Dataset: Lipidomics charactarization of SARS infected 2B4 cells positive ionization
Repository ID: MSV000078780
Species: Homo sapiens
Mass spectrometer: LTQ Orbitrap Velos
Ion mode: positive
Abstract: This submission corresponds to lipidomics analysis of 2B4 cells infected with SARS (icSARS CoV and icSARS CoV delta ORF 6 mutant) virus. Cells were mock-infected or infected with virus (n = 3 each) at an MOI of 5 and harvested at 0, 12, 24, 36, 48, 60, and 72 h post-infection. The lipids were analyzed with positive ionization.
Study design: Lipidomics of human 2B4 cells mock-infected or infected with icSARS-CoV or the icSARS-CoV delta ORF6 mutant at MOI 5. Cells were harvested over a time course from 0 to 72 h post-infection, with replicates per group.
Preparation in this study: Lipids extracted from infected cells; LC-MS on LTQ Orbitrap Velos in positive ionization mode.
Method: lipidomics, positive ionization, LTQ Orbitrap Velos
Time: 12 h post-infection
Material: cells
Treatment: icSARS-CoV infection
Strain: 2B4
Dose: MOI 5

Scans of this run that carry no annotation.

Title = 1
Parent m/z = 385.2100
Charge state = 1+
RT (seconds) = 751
| Product m/z | Abundance |
| ---: | ---: |
| 349.233 | 100 |
| 249.145 | 64 |
| 285.121 | 37 |
| 279.155 | 26 |
| 221.150 | 18 |
| 331.222 | 10 |
| 385.209 | 9 |
| 179.067 | 9 |
| 261.145 | 8 |
| 319.222 | 4 |
| 321.238 | 4 |
| 297.166 | 3 |
END

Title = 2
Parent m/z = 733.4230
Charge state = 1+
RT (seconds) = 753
| Product m/z | Abundance |
| ---: | ---: |
| 319.165 | 100 |
| 183.997 | 97 |
| 221.076 | 22 |
| 184.982 | 16 |
| 249.077 | 12 |
| 716.304 | 9 |
| 715.268 | 8 |
| 733.414 | 7 |
| 698.384 | 4 |
END

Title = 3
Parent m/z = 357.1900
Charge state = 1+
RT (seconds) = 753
| Product m/z | Abundance |
| ---: | ---: |
| 319.222 | 100 |
| 249.145 | 48 |
| 221.150 | 46 |
| 217.040 | 8 |
| 287.118 | 7 |
| 321.228 | 6 |
| 320.226 | 5 |
| 291.228 | 5 |
| 179.067 | 4 |
END

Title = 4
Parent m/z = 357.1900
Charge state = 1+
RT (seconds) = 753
| Product m/z | Abundance |
| ---: | ---: |
| 319.228 | 100 |
| 320.189 | 29 |
| 287.122 | 12 |
| 321.186 | 7 |
END

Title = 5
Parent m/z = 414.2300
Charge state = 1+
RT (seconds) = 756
| Product m/z | Abundance |
| ---: | ---: |
| 397.174 | 100 |
| 280.074 | 31 |
| 396.156 | 28 |
| 263.070 | 23 |
| 279.046 | 19 |
| 133.039 | 4 |
| 379.233 | 4 |
| 247.175 | 3 |
END

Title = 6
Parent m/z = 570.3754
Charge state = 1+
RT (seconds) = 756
| Product m/z | Abundance |
| ---: | ---: |
| 553.311 | 100 |
| 552.311 | 68 |
| 326.161 | 56 |
| 285.146 | 35 |
| 325.201 | 34 |
| 286.193 | 34 |
| 535.282 | 29 |
| 524.194 | 20 |
| 135.020 | 14 |
| 507.222 | 13 |
| 385.272 | 12 |
| 328.176 | 12 |
| 429.257 | 7 |
| 506.035 | 7 |
| 554.220 | 6 |
| 494.273 | 6 |
| 540.388 | 6 |
| 265.248 | 6 |
| 327.222 | 6 |
| 386.075 | 5 |
| 561.635 | 5 |
| 458.074 | 5 |
| 466.886 | 5 |
| 184.055 | 5 |
| 465.154 | 5 |
| 133.054 | 5 |
| 476.142 | 5 |
| 136.180 | 5 |
END

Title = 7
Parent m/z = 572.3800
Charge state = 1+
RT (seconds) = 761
| Product m/z | Abundance |
| ---: | ---: |
| 555.411 | 100 |
| 554.346 | 20 |
| 512.476 | 11 |
| 537.274 | 5 |
| 542.449 | 5 |
| 526.273 | 5 |
| 415.291 | 4 |
| 536.413 | 3 |
| 431.232 | 3 |
| 387.355 | 3 |
END

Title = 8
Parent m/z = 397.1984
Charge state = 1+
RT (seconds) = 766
| Product m/z | Abundance |
| ---: | ---: |
| 119.040 | 100 |
| 379.206 | 27 |
| 247.092 | 20 |
| 263.105 | 11 |
| 351.205 | 9 |
| 159.074 | 9 |
| 133.039 | 8 |
| 187.078 | 8 |
| 337.196 | 6 |
| 341.230 | 5 |
| 271.107 | 5 |
| 361.268 | 5 |
| 277.083 | 4 |
| 380.256 | 3 |
| 323.120 | 3 |
| 369.290 | 3 |
END

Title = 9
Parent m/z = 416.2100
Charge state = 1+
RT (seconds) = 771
| Product m/z | Abundance |
| ---: | ---: |
| 119.029 | 100 |
| 120.036 | 59 |
| 296.080 | 28 |
| 295.059 | 15 |
| 126.972 | 8 |
| 278.048 | 7 |
| 398.262 | 5 |
| 132.999 | 5 |
| 277.038 | 5 |
| 91.047 | 4 |
| 127.976 | 3 |
| 280.081 | 3 |
END

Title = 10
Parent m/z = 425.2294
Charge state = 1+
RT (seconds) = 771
| Product m/z | Abundance |
| ---: | ---: |
| 119.042 | 100 |
| 291.107 | 20 |
| 275.136 | 20 |
| 215.056 | 20 |
| 133.004 | 13 |
| 161.075 | 11 |
| 408.314 | 9 |
| 187.065 | 8 |
| 141.019 | 6 |
| 151.006 | 6 |
| 233.059 | 5 |
| 171.070 | 4 |
| 390.327 | 3 |
| 407.242 | 3 |
| 91.060 | 3 |
END

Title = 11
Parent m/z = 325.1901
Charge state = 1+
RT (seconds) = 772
| Product m/z | Abundance |
| ---: | ---: |
| 269.122 | 100 |
| 135.021 | 62 |
| 307.194 | 21 |
| 173.088 | 8 |
| 293.155 | 4 |
END

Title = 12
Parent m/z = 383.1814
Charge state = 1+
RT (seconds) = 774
| Product m/z | Abundance |
| ---: | ---: |
| 119.038 | 100 |
| 365.199 | 37 |
| 347.163 | 26 |
| 215.038 | 24 |
| 233.075 | 22 |
| 132.986 | 9 |
| 173.031 | 8 |
| 203.032 | 8 |
| 327.105 | 8 |
| 157.034 | 8 |
| 313.094 | 7 |
| 364.270 | 5 |
| 187.045 | 5 |
| 249.056 | 5 |
| 353.110 | 5 |
| 366.224 | 5 |
| 355.231 | 5 |
| 337.202 | 4 |
| 247.084 | 4 |
| 248.051 | 3 |
| 335.150 | 3 |
END

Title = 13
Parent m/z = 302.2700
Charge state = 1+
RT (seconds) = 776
| Product m/z | Abundance |
| ---: | ---: |
| 102.042 | 100 |
| 120.014 | 44 |
| 284.214 | 29 |
| 116.048 | 17 |
| 246.090 | 13 |
| 245.159 | 8 |
| 242.215 | 7 |
| 266.209 | 5 |
| 283.169 | 4 |
| 285.213 | 4 |
| 73.043 | 4 |
| 256.227 | 3 |
| 240.201 | 3 |
END

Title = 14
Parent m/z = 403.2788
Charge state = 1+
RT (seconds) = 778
| Product m/z | Abundance |
| ---: | ---: |
| 333.194 | 100 |
| 361.250 | 19 |
| 385.217 | 9 |
| 357.190 | 8 |
| 365.234 | 5 |
| 333.820 | 4 |
| 367.208 | 4 |
| 270.254 | 4 |
| 347.118 | 3 |
END

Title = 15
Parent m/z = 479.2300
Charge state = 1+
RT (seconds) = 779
| Product m/z | Abundance |
| ---: | ---: |
| 461.185 | 100 |
| 462.224 | 57 |
| 227.053 | 19 |
| 228.132 | 18 |
| 470.486 | 14 |
| 423.194 | 12 |
| 405.177 | 12 |
| 409.275 | 10 |
| 443.266 | 8 |
| 433.204 | 8 |
| 462.998 | 6 |
| 419.251 | 5 |
| 361.170 | 5 |
| 449.153 | 4 |
| 344.272 | 4 |
| 451.270 | 4 |
| 351.242 | 3 |
| 435.202 | 3 |
| 213.058 | 3 |
END

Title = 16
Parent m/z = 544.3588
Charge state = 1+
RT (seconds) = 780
| Product m/z | Abundance |
| ---: | ---: |
| 102.127 | 100 |
| 233.149 | 23 |
| 234.153 | 15 |
| 466.294 | 12 |
| 496.304 | 9 |
| 184.072 | 6 |
| 219.172 | 3 |
END

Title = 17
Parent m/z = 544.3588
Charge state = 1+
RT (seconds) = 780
| Product m/z | Abundance |
| ---: | ---: |
| 526.303 | 100 |
| 514.319 | 68 |
| 527.310 | 55 |
| 496.330 | 38 |
| 471.285 | 9 |
| 509.276 | 8 |
| 403.320 | 8 |
| 508.352 | 7 |
| 536.007 | 6 |
| 527.987 | 5 |
| 513.478 | 5 |
| 484.366 | 4 |
| 535.239 | 4 |
| 498.300 | 4 |
| 345.227 | 3 |
END

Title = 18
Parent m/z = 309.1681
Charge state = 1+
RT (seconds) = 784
| Product m/z | Abundance |
| ---: | ---: |
| 291.164 | 100 |
| 253.110 | 41 |
| 277.128 | 26 |
| 267.164 | 26 |
| 249.061 | 26 |
| 273.192 | 17 |
| 281.148 | 17 |
| 221.124 | 13 |
| 263.209 | 10 |
| 265.128 | 9 |
| 235.117 | 8 |
| 207.091 | 5 |
| 135.167 | 4 |
| 292.196 | 4 |
| 241.105 | 4 |
| 251.060 | 3 |
| 133.089 | 3 |
| 151.050 | 3 |
| 175.112 | 3 |
| 209.133 | 3 |
| 177.121 | 3 |
| 233.223 | 3 |
| 239.216 | 3 |
END

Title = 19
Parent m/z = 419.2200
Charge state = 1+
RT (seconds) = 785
| Product m/z | Abundance |
| ---: | ---: |
| 135.037 | 100 |
| 402.343 | 64 |
| 401.227 | 26 |
| 345.209 | 19 |
| 363.139 | 16 |
| 383.185 | 16 |
| 349.236 | 11 |
| 325.153 | 11 |
| 384.285 | 9 |
| 107.014 | 9 |
| 373.202 | 7 |
| 285.090 | 7 |
| 385.307 | 6 |
| 337.161 | 4 |
| 400.343 | 3 |
END

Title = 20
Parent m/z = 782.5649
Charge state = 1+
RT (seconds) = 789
| Product m/z | Abundance |
| ---: | ---: |
| 723.522 | 100 |
| 184.006 | 79 |
| 599.488 | 19 |
| 765.449 | 17 |
| 764.521 | 8 |
| 747.395 | 6 |
| 724.586 | 5 |
END

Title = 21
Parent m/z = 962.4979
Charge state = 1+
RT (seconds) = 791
| Product m/z | Abundance |
| ---: | ---: |
| 777.404 | 100 |
| 493.261 | 76 |
| 945.566 | 26 |
| 209.134 | 4 |
| 737.409 | 3 |
END

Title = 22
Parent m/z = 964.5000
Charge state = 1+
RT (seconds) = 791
| Product m/z | Abundance |
| ---: | ---: |
| 779.461 | 100 |
| 494.270 | 51 |
| 947.600 | 44 |
| 778.456 | 38 |
| 495.235 | 34 |
| 493.232 | 25 |
| 946.565 | 16 |
| 929.592 | 11 |
| 209.117 | 7 |
| 945.850 | 6 |
| 777.459 | 5 |
| 842.340 | 4 |
| 759.036 | 3 |
| 921.853 | 3 |
| 921.109 | 3 |
END

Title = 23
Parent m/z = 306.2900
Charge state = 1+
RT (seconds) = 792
| Product m/z | Abundance |
| ---: | ---: |
| 257.263 | 100 |
| 287.272 | 39 |
| 122.041 | 15 |
| 256.280 | 7 |
| 258.269 | 7 |
| 123.059 | 6 |
END

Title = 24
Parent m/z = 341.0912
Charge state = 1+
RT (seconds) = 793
| Product m/z | Abundance |
| ---: | ---: |
| 323.171 | 100 |
| 285.105 | 73 |
| 281.112 | 44 |
| 322.197 | 19 |
| 209.083 | 14 |
| 173.047 | 14 |
| 305.158 | 14 |
| 284.099 | 12 |
| 295.164 | 11 |
| 313.171 | 9 |
| 299.191 | 8 |
| 271.100 | 7 |
| 283.079 | 7 |
| 193.116 | 7 |
| 267.111 | 7 |
| 303.198 | 7 |
| 133.040 | 6 |
| 297.160 | 5 |
| 296.147 | 5 |
| 257.109 | 5 |
| 304.190 | 5 |
| 324.276 | 5 |
| 221.100 | 4 |
| 219.117 | 4 |
| 325.083 | 4 |
| 240.120 | 3 |
| 309.206 | 3 |
| 239.112 | 3 |
END

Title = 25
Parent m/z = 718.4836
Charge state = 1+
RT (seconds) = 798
| Product m/z | Abundance |
| ---: | ---: |
| 184.002 | 100 |
| 577.526 | 56 |
| 701.440 | 37 |
| 700.365 | 9 |
| 709.903 | 6 |
| 683.316 | 5 |
| 658.498 | 4 |
END

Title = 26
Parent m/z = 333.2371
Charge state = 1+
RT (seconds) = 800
| Product m/z | Abundance |
| ---: | ---: |
| 315.206 | 100 |
| 233.140 | 69 |
| 263.154 | 42 |
| 249.164 | 18 |
| 303.206 | 16 |
| 305.201 | 15 |
| 287.201 | 15 |
| 277.160 | 14 |
| 297.195 | 11 |
| 314.291 | 8 |
| 316.210 | 8 |
| 291.227 | 6 |
| 127.045 | 6 |
| 251.124 | 6 |
| 179.105 | 6 |
| 177.201 | 5 |
| 273.231 | 5 |
| 235.217 | 4 |
| 151.077 | 4 |
| 259.127 | 4 |
| 221.129 | 4 |
| 121.039 | 3 |
| 161.145 | 3 |
| 163.185 | 3 |
| 149.078 | 3 |
| 191.238 | 3 |
END

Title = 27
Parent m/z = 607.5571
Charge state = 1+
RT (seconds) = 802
| Product m/z | Abundance |
| ---: | ---: |
| 353.194 | 100 |
| 590.352 | 90 |
| 352.172 | 68 |
| 589.320 | 55 |
| 572.324 | 36 |
| 551.374 | 27 |
| 577.255 | 19 |
| 591.245 | 15 |
| 561.285 | 15 |
| 579.339 | 13 |
| 547.376 | 10 |
| 577.986 | 9 |
| 266.257 | 8 |
| 265.135 | 8 |
| 499.267 | 7 |
| 513.197 | 6 |
| 571.223 | 6 |
| 395.288 | 5 |
| 501.268 | 5 |
| 495.412 | 5 |
| 509.419 | 5 |
| 598.624 | 5 |
| 532.384 | 4 |
| 267.187 | 4 |
| 537.372 | 4 |
| 354.236 | 4 |
| 365.299 | 4 |
| 563.267 | 4 |
END

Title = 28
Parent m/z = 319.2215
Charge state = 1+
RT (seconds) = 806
| Product m/z | Abundance |
| ---: | ---: |
| 249.123 | 100 |
| 301.162 | 27 |
| 221.116 | 15 |
| 291.197 | 14 |
| 263.103 | 8 |
| 273.171 | 3 |
END

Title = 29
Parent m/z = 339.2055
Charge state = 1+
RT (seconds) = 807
| Product m/z | Abundance |
| ---: | ---: |
| 283.125 | 100 |
| 295.150 | 19 |
| 321.191 | 19 |
| 239.086 | 13 |
| 277.151 | 8 |
| 303.216 | 8 |
| 269.097 | 6 |
| 279.144 | 5 |
END

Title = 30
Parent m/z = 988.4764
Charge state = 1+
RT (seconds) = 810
| Product m/z | Abundance |
| ---: | ---: |
| 971.542 | 100 |
| 803.367 | 96 |
| 519.193 | 95 |
| 493.226 | 94 |
| 928.616 | 50 |
| 737.279 | 13 |
| 970.632 | 13 |
| 569.352 | 10 |
| 235.065 | 5 |
| 777.444 | 3 |
END
